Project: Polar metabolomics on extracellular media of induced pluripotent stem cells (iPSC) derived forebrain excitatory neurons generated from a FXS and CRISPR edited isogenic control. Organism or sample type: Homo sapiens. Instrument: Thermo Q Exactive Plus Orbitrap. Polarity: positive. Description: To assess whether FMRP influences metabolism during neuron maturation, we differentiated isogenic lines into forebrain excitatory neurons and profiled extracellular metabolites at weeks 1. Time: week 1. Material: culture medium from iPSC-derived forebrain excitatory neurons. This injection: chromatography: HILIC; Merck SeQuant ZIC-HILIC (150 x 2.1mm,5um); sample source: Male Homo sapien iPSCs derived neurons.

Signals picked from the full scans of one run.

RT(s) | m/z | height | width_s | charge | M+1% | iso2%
460 | 196.097 | 1.1e5 | 36 | - | - | -
460 | 183.086 | 1.1e5 | 9 | - | - | -
460 | 313.176 | 8.9e4 | 78 | - | - | -
460 | 444.056 | 8.8e4 | 12 | - | - | -
460 | 240.086 | 8.6e4 | 17 | - | - | -
460 | 241.102 | 6.8e4 | 32 | - | - | -
460 | 501.053 | 6.7e4 | 7 | - | - | -
460 | 340.047 | 6.7e4 | 9 | - | - | -
460 | 711.069 | 6.1e4 | 13 | - | - | -
460 | 497.060 | 5.1e4 | 10 | - | - | -
460 | 709.072 | 5.0e4 | 10 | - | - | -
460 | 179.040 | 4.9e4 | 10 | - | - | -
460 | 237.164 | 4.7e4 | 16 | - | - | -
460 | 336.053 | 4.0e4 | 10 | - | - | -
460 | 233.872 | 3.9e4 | 14 | - | - | -
460 | 108.081 | 3.6e4 | 13 | - | - | -
461 | 198.011 | 2.3e5 | 22 | - | - | -
461 | 338.050 | 1.2e5 | 12 | - | - | -
461 | 713.067 | 1.1e5 | 13 | - | - | -
461 | 499.057 | 7.7e4 | 12 | - | - | -
461 | 715.064 | 7.6e4 | 13 | - | - | -
461 | 446.054 | 7.5e4 | 10 | - | - | -
461 | 717.060 | 5.2e4 | 10 | - | - | -
461 | 174.994 | 4.4e4 | 17 | - | - | -
461 | 342.044 | 3.4e4 | 7 | - | - | -
461 | 118.098 | 3.3e4 | 25 | - | - | -
463 | 101.108 | 2.4e5 | 81 | - | - | -
463 | 212.104 | 1.7e5 | 26 | - | - | -
463 | 165.076 | 8.4e4 | 10 | - | - | -
463 | 129.055 | 8.3e4 | 19 | - | - | -
463 | 137.046 | 6.5e4 | 19 | - | - | -
463 | 147.065 | 5.9e4 | 10 | - | - | -
463 | 183.113 | 4.8e4 | 10 | - | - | -
463 | 223.119 | 4.4e4 | 9 | - | - | -
463 | 160.076 | 4.3e4 | 7 | - | - | -
463 | 241.032 | 4.2e4 | 12 | - | - | -
463 | 196.007 | 3.8e4 | 10 | - | - | -
464 | 246.097 | 2.4e5 | 13 | - | - | -
464 | 180.087 | 9.9e4 | 16 | - | - | -
464 | 365.207 | 9.7e4 | 65 | - | - | -
464 | 141.006 | 8.4e4 | 27 | - | - | -
464 | 129.074 | 5.9e4 | 29 | - | - | -
464 | 83.050 | 4.8e4 | 9 | - | - | -
464 | 159.092 | 4.3e4 | 9 | - | - | -
464 | 309.042 | 4.1e4 | 7 | - | - | -
464 | 185.092 | 3.9e4 | 10 | - | - | -
464 | 149.096 | 3.7e4 | 30 | - | - | -
466 | 110.072 | 4.5e5 | 7 | - | - | -
466 | 234.097 | 2.5e5 | 9 | - | - | -
466 | 182.033 | 1.1e5 | 25 | - | - | -
466 | 116.067 | 1.1e5 | 14 | - | - | -
466 | 118.075 | 9.6e4 | 22 | - | - | -
466 | 383.217 | 9.0e4 | 63 | - | - | -
466 | 150.058 | 8.7e4 | 6 | - | - | -
466 | 127.050 | 7.5e4 | 36 | - | - | -
466 | 388.342 | 6.2e4 | 26 | - | - | -
466 | 186.076 | 5.6e4 | 12 | - | - | -
466 | 226.107 | 4.9e4 | 25 | - | - | -
467 | 144.066 | 4.3e5 | 81 | - | - | -
467 | 326.082 | 2.9e5 | 10 | - | - | -
467 | 120.056 | 2.2e5 | 22 | - | - | -
467 | 158.154 | 1.9e5 | 56 | - | - | -
467 | 284.134 | 1.2e5 | 16 | - | - | -
467 | 284.197 | 7.4e4 | 32 | - | - | -
467 | 216.087 | 7.1e4 | 17 | - | - | -
467 | 91.095 | 6.5e4 | 46 | - | - | -
467 | 188.092 | 6.0e4 | 17 | - | - | -
467 | 254.175 | 3.7e4 | 10 | - | - | -
467 | 270.148 | 3.6e4 | 7 | - | - | -
467 | 112.059 | 3.4e4 | 14 | - | - | -
467 | 211.996 | 3.3e4 | 13 | - | - | -
467 | 105.070 | 3.3e4 | 6 | - | - | -
469 | 347.094 | 2.0e5 | 16 | - | - | -
469 | 237.196 | 7.6e4 | 51 | - | - | -
469 | 445.128 | 6.9e4 | 7 | - | - | -
469 | 158.118 | 6.9e4 | 45 | - | - | -
469 | 137.071 | 6.1e4 | 46 | - | - | -
469 | 159.076 | 4.8e4 | 25 | - | - | -
469 | 212.078 | 3.9e4 | 7 | - | - | -
469 | 369.076 | 3.2e4 | 7 | - | - | -
470 | 274.090 | 4.0e5 | 10 | 1 | 12 | -
470 | 515.189 | 1.0e5 | 10 | - | - | -
470 | 423.146 | 7.1e4 | 9 | - | - | -
470 | 183.149 | 4.2e4 | 36 | - | - | -
471 | 145.097 | 1.4e5 | 130 | - | - | -
471 | 320.074 | 1.4e5 | 9 | - | - | -
471 | 169.134 | 8.7e4 | 91 | - | - | -
471 | 154.049 | 7.4e4 | 20 | - | - | -
471 | 317.134 | 6.6e4 | 16 | - | - | -
471 | 130.098 | 5.0e4 | 42 | - | - | -
473 | 299.052 | 2.5e5 | 22 | - | - | -
473 | 120.056 | 2.1e5 | 13 | - | - | -
473 | 424.115 | 1.4e5 | 20 | - | - | -
473 | 207.107 | 1.3e5 | 42 | - | - | -
473 | 198.043 | 1.2e5 | 16 | - | - | -
473 | 118.082 | 1.2e5 | 32 | - | - | -
473 | 118.091 | 1.2e5 | 46 | - | - | -
473 | 261.121 | 1.2e5 | 20 | - | - | -
473 | 196.039 | 1.1e5 | 23 | - | - | -
473 | 186.160 | 8.5e4 | 33 | - | - | -
473 | 428.275 | 5.7e4 | 16 | - | - | -
473 | 149.071 | 4.8e4 | 43 | - | - | -
473 | 169.076 | 4.6e4 | 20 | - | - | -
473 | 175.087 | 3.8e4 | 9 | - | - | -
474 | 120.058 | 1.4e5 | 13 | - | - | -
474 | 274.071 | 1.3e5 | 16 | - | - | -
474 | 131.060 | 4.9e4 | 22 | - | - | -
474 | 112.112 | 4.7e4 | 27 | - | - | -
476 | 120.080 | 4.6e5 | 14 | - | - | -
476 | 217.062 | 4.4e5 | 12 | - | - | -
476 | 120.071 | 3.0e5 | 14 | - | - | -
476 | 396.129 | 2.6e5 | 14 | - | - | -
476 | 195.080 | 2.5e5 | 10 | - | - | -
476 | 102.051 | 2.0e5 | 7 | - | - | -
476 | 305.069 | 1.7e5 | 20 | - | - | -
476 | 139.087 | 1.2e5 | 81 | - | - | -
476 | 381.153 | 9.5e4 | 11 | - | - | -
476 | 74.064 | 8.6e4 | 10 | - | - | -
476 | 353.122 | 7.7e4 | 17 | - | - | -
476 | 233.044 | 7.1e4 | 17 | - | - | -
476 | 182.165 | 6.7e4 | 13 | - | - | -
476 | 458.065 | 6.6e4 | 11 | - | - | -
476 | 240.095 | 5.4e4 | 20 | - | - | -
476 | 215.158 | 5.0e4 | 22 | - | - | -
477 | 230.045 | 4.3e5 | 16 | - | - | -
477 | 124.079 | 3.1e5 | 14 | - | - | -
477 | 222.116 | 2.7e5 | 17 | - | - | -
477 | 161.092 | 2.4e5 | 16 | - | - | -
477 | 142.048 | 1.6e5 | 13 | - | - | -
477 | 213.094 | 1.5e5 | 42 | - | - | -
477 | 316.100 | 1.3e5 | 14 | - | - | -
477 | 173.041 | 1.3e5 | 17 | - | - | -
477 | 283.075 | 1.2e5 | 23 | - | - | -
477 | 277.062 | 1.1e5 | 29 | - | - | -
477 | 103.052 | 9.7e4 | 17 | - | - | -
477 | 261.093 | 9.0e4 | 16 | - | - | -
477 | 537.156 | 8.5e4 | 11 | - | - | -
477 | 144.993 | 8.5e4 | 27 | - | - | -
477 | 418.111 | 7.1e4 | 9 | - | - | -
477 | 82.014 | 7.0e4 | 12 | - | - | -
477 | 390.105 | 6.9e4 | 14 | - | - | -
477 | 335.157 | 4.9e4 | 16 | - | - | -
477 | 146.165 | 4.5e4 | 17 | - | - | -
479 | 251.017 | 2.2e5 | 13 | - | - | -
479 | 139.988 | 1.6e5 | 13 | - | - | -
479 | 206.991 | 1.6e5 | 9 | - | - | -
479 | 317.025 | 1.5e5 | 11 | - | - | -
479 | 402.133 | 1.5e5 | 17 | - | - | -
479 | 180.062 | 1.4e5 | 17 | - | - | -
479 | 75.057 | 1.2e5 | 13 | - | - | -
479 | 295.043 | 1.1e5 | 10 | - | - | -
479 | 216.008 | 8.4e4 | 10 | - | - | -
479 | 85.029 | 8.3e4 | 17 | - | - | -
479 | 259.190 | 8.1e4 | 19 | - | - | -
479 | 330.096 | 7.9e4 | 13 | - | - | -
479 | 141.983 | 7.1e4 | 11 | - | - | -
479 | 112.076 | 5.9e4 | 56 | - | - | -
479 | 192.138 | 5.8e4 | 71 | - | - | -
479 | 72.045 | 4.5e4 | 13 | - | - | -
480 | 214.067 | 4.2e5 | 17 | - | - | -
480 | 380.151 | 4.1e5 | 14 | - | - | -
480 | 156.042 | 3.6e5 | 33 | - | - | -
480 | 391.101 | 2.3e5 | 13 | - | - | -
480 | 202.107 | 2.0e5 | 20 | - | - | -
480 | 214.012 | 2.0e5 | 13 | - | - | -
480 | 319.093 | 1.8e5 | 11 | - | - | -
480 | 414.101 | 1.6e5 | 11 | - | - | -
480 | 198.080 | 1.5e5 | 10 | - | - | -
480 | 279.170 | 1.3e5 | 17 | - | - | -
480 | 440.092 | 1.3e5 | 19 | - | - | -
480 | 244.098 | 1.2e5 | 26 | - | - | -
480 | 215.094 | 1.1e5 | 43 | - | - | -
480 | 436.083 | 1.1e5 | 14 | - | - | -
480 | 226.118 | 8.4e4 | 24 | - | - | -
480 | 559.138 | 7.7e4 | 13 | - | - | -
480 | 253.012 | 7.6e4 | 10 | - | - | -
480 | 199.108 | 7.0e4 | 16 | - | - | -
480 | 147.085 | 7.0e4 | 19 | - | - | -
480 | 382.149 | 5.8e4 | 7 | - | - | -
480 | 472.178 | 5.6e4 | 10 | - | - | -
480 | 124.043 | 5.2e4 | 14 | - | - | -
480 | 318.097 | 4.8e4 | 11 | - | - | -
482 | 365.105 | 4.3e5 | 22 | 1 | 16 | -
482 | 98.060 | 3.1e5 | 26 | - | - | -
482 | 228.086 | 1.9e5 | 19 | - | - | -
482 | 252.049 | 1.9e5 | 32 | - | - | -
482 | 102.052 | 1.7e5 | 10 | - | - | -
482 | 77.071 | 1.4e5 | 13 | - | - | -
482 | 212.107 | 1.4e5 | 32 | - | - | -
482 | 257.147 | 1.3e5 | 26 | - | - | -
482 | 120.024 | 1.1e5 | 9 | - | - | -
482 | 89.108 | 1.1e5 | 29 | - | - | -
482 | 189.018 | 9.2e4 | 19 | - | - | -
482 | 217.170 | 8.9e4 | 16 | - | - | -
482 | 272.999 | 8.4e4 | 11 | - | - | -
482 | 470.143 | 7.9e4 | 26 | - | - | -
482 | 240.142 | 7.7e4 | 16 | - | - | -
482 | 158.986 | 6.6e4 | 32 | - | - | -
482 | 76.040 | 6.5e4 | 20 | - | - | -
482 | 180.003 | 5.7e4 | 11 | - | - | -
482 | 457.134 | 5.4e4 | 13 | - | - | -
482 | 171.117 | 5.0e4 | 10 | - | - | -
482 | 582.273 | 4.8e4 | 16 | - | - | -
483 | 375.117 | 2.5e5 | 13 | - | - | -
483 | 193.095 | 1.9e5 | 27 | - | - | -
483 | 251.054 | 1.5e5 | 37 | - | - | -
483 | 176.092 | 1.5e5 | 19 | - | - | -
483 | 287.028 | 1.1e5 | 17 | - | - | -
483 | 195.088 | 9.5e4 | 32 | - | - | -
483 | 288.192 | 9.1e4 | 14 | - | - | -
483 | 217.067 | 8.7e4 | 17 | - | - | -
483 | 167.118 | 7.3e4 | 78 | - | - | -
483 | 314.084 | 6.9e4 | 13 | - | - | -
483 | 245.057 | 6.8e4 | 27 | - | - | -
483 | 163.133 | 5.6e4 | 43 | - | - | -
483 | 151.075 | 5.6e4 | 14 | - | - | -
483 | 235.075 | 5.5e4 | 17 | - | - | -
483 | 140.986 | 4.7e4 | 24 | - | - | -
483 | 154.053 | 4.2e4 | 23 | - | - | -
484 | 238.092 | 6.7e4 | 37 | - | - | -
484 | 279.093 | 5.8e4 | 12 | - | - | -
484 | 100.051 | 4.1e4 | 30 | - | - | -
484 | 196.080 | 3.9e4 | 14 | - | - | -
486 | 124.041 | 1.2e5 | 23 | - | - | -
486 | 392.151 | 1.2e5 | 12 | - | - | -
486 | 414.133 | 1.0e5 | 7 | - | - | -
486 | 197.129 | 8.4e4 | 46 | - | - | -
486 | 286.071 | 8.2e4 | 10 | - | - | -
486 | 252.144 | 6.7e4 | 92 | - | - | -
486 | 289.024 | 5.9e4 | 10 | - | - | -
486 | 270.093 | 5.7e4 | 6 | - | - | -
487 | 130.086 | 2.9e5 | 85 | - | - | -
487 | 184.097 | 2.6e5 | 20 | - | - | -
487 | 111.069 | 1.9e5 | 10 | - | - | -
487 | 109.076 | 1.9e5 | 91 | - | - | -
487 | 235.180 | 1.3e5 | 24 | - | - | -
487 | 184.060 | 8.4e4 | 23 | - | - | -
487 | 212.128 | 7.7e4 | 69 | - | - | -
487 | 175.119 | 7.0e4 | 32 | - | - | -
487 | 300.119 | 6.7e4 | 16 | - | - | -
487 | 179.118 | 6.4e4 | 42 | - | - | -
489 | 216.066 | 2.8e5 | 33 | - | - | -
489 | 353.036 | 1.3e5 | 13 | - | - | -
489 | 154.050 | 8.2e4 | 30 | - | - | -
489 | 331.054 | 6.9e4 | 14 | - | - | -
489 | 343.055 | 6.6e4 | 9 | - | - | -
489 | 296.066 | 5.9e4 | 10 | - | - | -
490 | 158.081 | 3.2e5 | 61 | - | - | -
490 | 391.042 | 2.7e5 | 12 | - | - | -
490 | 156.096 | 1.9e5 | 10 | - | - | -
490 | 156.059 | 1.6e5 | 6 | - | - | -
490 | 153.102 | 1.2e5 | 74 | - | - | -
490 | 154.098 | 1.1e5 | 33 | - | - | -
490 | 118.082 | 1.1e5 | 19 | - | - | -
490 | 405.199 | 9.9e4 | 23 | - | - | -
490 | 156.056 | 9.5e4 | 27 | - | - | -
490 | 184.079 | 9.1e4 | 17 | - | - | -
490 | 139.050 | 8.7e4 | 32 | - | - | -
490 | 136.048 | 8.1e4 | 13 | - | - | -
490 | 112.076 | 7.8e4 | 46 | - | - | -
490 | 137.071 | 6.1e4 | 19 | - | - | -
490 | 74.098 | 5.9e4 | 14 | - | - | -
490 | 112.112 | 4.9e4 | 17 | - | - | -
490 | 137.107 | 4.6e4 | 16 | - | - | -
490 | 188.129 | 4.2e4 | 12 | - | - | -
492 | 190.051 | 3.2e5 | 36 | - | - | -
492 | 114.066 | 2.6e5 | 20 | - | - | -
492 | 390.045 | 2.5e5 | 14 | - | - | -
492 | 182.085 | 2.4e5 | 7 | - | - | -
492 | 182.092 | 1.9e5 | 20 | - | - | -
492 | 203.223 | 1.7e5 | 103 | - | - | -
492 | 198.076 | 1.6e5 | 27 | - | - | -
492 | 115.088 | 1.5e5 | 35 | - | - | -
492 | 600.135 | 1.3e5 | 16 | 1 | 49 | 54
492 | 156.092 | 1.2e5 | 6 | - | - | -
492 | 220.040 | 1.1e5 | 12 | - | - | -
492 | 131.082 | 1.0e5 | 20 | - | - | -
492 | 179.056 | 9.6e4 | 23 | - | - | -
492 | 82.066 | 9.4e4 | 30 | - | - | -
492 | 275.103 | 8.2e4 | 26 | - | - | -
492 | 133.076 | 7.3e4 | 111 | - | - | -
492 | 254.175 | 5.1e4 | 19 | - | - | -
493 | 200.041 | 2.8e5 | 17 | - | - | -
493 | 111.069 | 2.5e5 | 16 | - | - | -
493 | 156.068 | 1.8e5 | 36 | - | - | -
493 | 204.066 | 1.7e5 | 24 | - | - | -
493 | 94.062 | 1.6e5 | 14 | - | - | -
493 | 118.091 | 1.5e5 | 24 | - | - | -
493 | 156.066 | 1.4e5 | 29 | - | - | -
493 | 206.025 | 1.3e5 | 33 | - | - | -
493 | 301.044 | 9.8e4 | 9 | - | - | -
493 | 111.044 | 9.3e4 | 37 | - | - | -
493 | 165.102 | 8.5e4 | 48 | - | - | -
493 | 156.014 | 8.3e4 | 30 | - | - | -
493 | 156.089 | 8.2e4 | 9 | - | - | -
493 | 181.028 | 8.2e4 | 16 | - | - | -
493 | 194.078 | 7.8e4 | 14 | - | - | -
493 | 405.021 | 7.0e4 | 7 | - | - | -
493 | 461.139 | 6.8e4 | 24 | - | - | -
493 | 237.196 | 6.5e4 | 84 | - | - | -
493 | 129.139 | 5.6e4 | 13 | - | - | -
493 | 180.138 | 3.9e4 | 9 | - | - | -
494 | 331.111 | 4.2e5 | 14 | - | - | -
494 | 82.053 | 1.7e5 | 56 | - | - | -
494 | 194.033 | 1.3e5 | 20 | - | - | -
494 | 319.133 | 1.3e5 | 30 | - | - | -
494 | 411.128 | 8.4e4 | 16 | - | - | -
494 | 195.113 | 6.1e4 | 97 | - | - | -
494 | 163.098 | 4.5e4 | 9 | - | - | -
496 | 367.066 | 4.8e5 | 33 | - | - | -
496 | 204.087 | 1.6e5 | 23 | - | - | -
496 | 152.071 | 1.4e5 | 55 | - | - | -
496 | 110.068 | 1.3e5 | 19 | - | - | -
496 | 167.090 | 1.0e5 | 61 | - | - | -
496 | 222.112 | 8.8e4 | 32 | - | - | -
496 | 291.118 | 7.8e4 | 16 | - | - | -
496 | 200.066 | 7.4e4 | 22 | - | - | -
497 | 144.982 | 3.8e5 | 97 | - | - | -
497 | 81.045 | 3.4e5 | 171 | - | - | -
497 | 209.033 | 3.3e5 | 74 | - | - | -
497 | 138.103 | 2.9e5 | 48 | - | - | -
497 | 402.128 | 2.6e5 | 19 | - | - | -
497 | 220.108 | 2.4e5 | 20 | - | - | -
497 | 212.104 | 2.4e5 | 39 | - | - | -
497 | 369.061 | 1.8e5 | 35 | - | - | -
497 | 156.085 | 1.7e5 | 56 | - | - | -
497 | 154.086 | 1.3e5 | 43 | - | - | -
497 | 190.097 | 1.3e5 | 25 | - | - | -
497 | 165.051 | 1.2e5 | 12 | - | - | -
497 | 348.070 | 1.0e5 | 13 | - | - | -
497 | 168.066 | 1.0e5 | 17 | - | - | -
497 | 180.102 | 9.8e4 | 66 | - | - | -
497 | 162.103 | 9.3e4 | 36 | - | - | -
497 | 340.111 | 8.3e4 | 27 | - | - | -
497 | 164.070 | 8.2e4 | 33 | - | - | -
497 | 140.002 | 7.4e4 | 13 | - | - | -
497 | 340.092 | 6.7e4 | 17 | - | - | -
499 | 130.044 | 2.9e5 | 13 | - | - | -
499 | 557.099 | 1.8e5 | 14 | - | - | -
499 | 148.097 | 1.4e5 | 97 | - | - | -
499 | 324.115 | 1.1e5 | 17 | - | - | -
499 | 156.139 | 9.0e4 | 39 | - | - | -
499 | 210.113 | 7.5e4 | 20 | - | - | -
499 | 217.129 | 7.3e4 | 9 | - | - | -
499 | 216.123 | 5.4e4 | 10 | - | - | -
499 | 380.146 | 5.1e4 | 9 | - | - | -
499 | 272.185 | 3.4e4 | 16 | - | - | -
500 | 156.070 | 4.5e5 | 36 | - | - | -
500 | 147.066 | 9.4e4 | 7 | - | - | -
500 | 382.043 | 8.6e4 | 13 | - | - | -
500 | 703.155 | 7.9e4 | 9 | - | - | -
500 | 365.087 | 7.6e4 | 13 | - | - | -
500 | 128.082 | 7.6e4 | 65 | - | - | -
502 | 142.123 | 4.0e5 | 17 | - | - | -
502 | 110.060 | 3.2e5 | 39 | - | - | -
502 | 331.092 | 2.2e5 | 12 | - | - | -
502 | 380.047 | 2.0e5 | 13 | - | - | -
502 | 185.032 | 1.9e5 | 13 | - | - | -
502 | 85.029 | 1.5e5 | 16 | - | - | -
502 | 142.134 | 1.4e5 | 64 | - | - | -
502 | 202.097 | 1.3e5 | 32 | - | - | -
502 | 359.091 | 1.3e5 | 14 | - | - | -
502 | 238.118 | 1.3e5 | 20 | - | - | -
502 | 186.076 | 1.3e5 | 14 | - | - | -
502 | 112.040 | 1.1e5 | 19 | - | - | -
502 | 346.097 | 1.0e5 | 19 | - | - | -
502 | 477.162 | 8.8e4 | 6 | - | - | -
502 | 168.113 | 7.9e4 | 39 | - | - | -
502 | 156.102 | 7.9e4 | 23 | - | - | -
502 | 358.164 | 7.3e4 | 12 | - | - | -
502 | 315.127 | 6.5e4 | 6 | - | - | -
502 | 171.109 | 6.1e4 | 12 | - | - | -
502 | 108.056 | 5.8e4 | 43 | - | - | -
503 | 315.115 | 2.9e5 | 13 | 1 | 19 | -
503 | 166.097 | 2.2e5 | 19 | - | - | -
503 | 337.097 | 2.1e5 | 14 | - | - | -
503 | 134.071 | 2.1e5 | 39 | - | - | -
503 | 138.066 | 1.5e5 | 87 | - | - | -
503 | 160.153 | 1.3e5 | 20 | - | - | -
503 | 225.087 | 1.1e5 | 14 | - | - | -
503 | 255.097 | 9.9e4 | 22 | - | - | -
503 | 150.103 | 9.5e4 | 42 | - | - | -
503 | 559.094 | 9.5e4 | 13 | - | - | -
503 | 178.097 | 8.7e4 | 27 | - | - | -
503 | 85.042 | 8.5e4 | 12 | - | - | -
503 | 505.148 | 6.2e4 | 10 | - | - | -
503 | 124.076 | 6.1e4 | 61 | - | - | -
503 | 114.128 | 4.7e4 | 12 | - | - | -
505 | 253.023 | 2.0e5 | 78 | - | - | -
505 | 80.050 | 1.8e5 | 20 | - | - | -
505 | 360.060 | 9.0e4 | 9 | - | - | -
505 | 254.021 | 7.4e4 | 27 | - | - | -
505 | 337.108 | 6.3e4 | 9 | - | - | -
506 | 130.054 | 2.9e5 | 14 | - | - | -
506 | 131.047 | 2.8e5 | 14 | - | - | -
506 | 147.068 | 2.2e5 | 13 | - | - | -
506 | 358.065 | 1.9e5 | 14 | - | - | -
506 | 124.087 | 1.9e5 | 94 | - | - | -
506 | 146.093 | 1.7e5 | 14 | - | - | -
506 | 210.072 | 1.5e5 | 14 | - | - | -
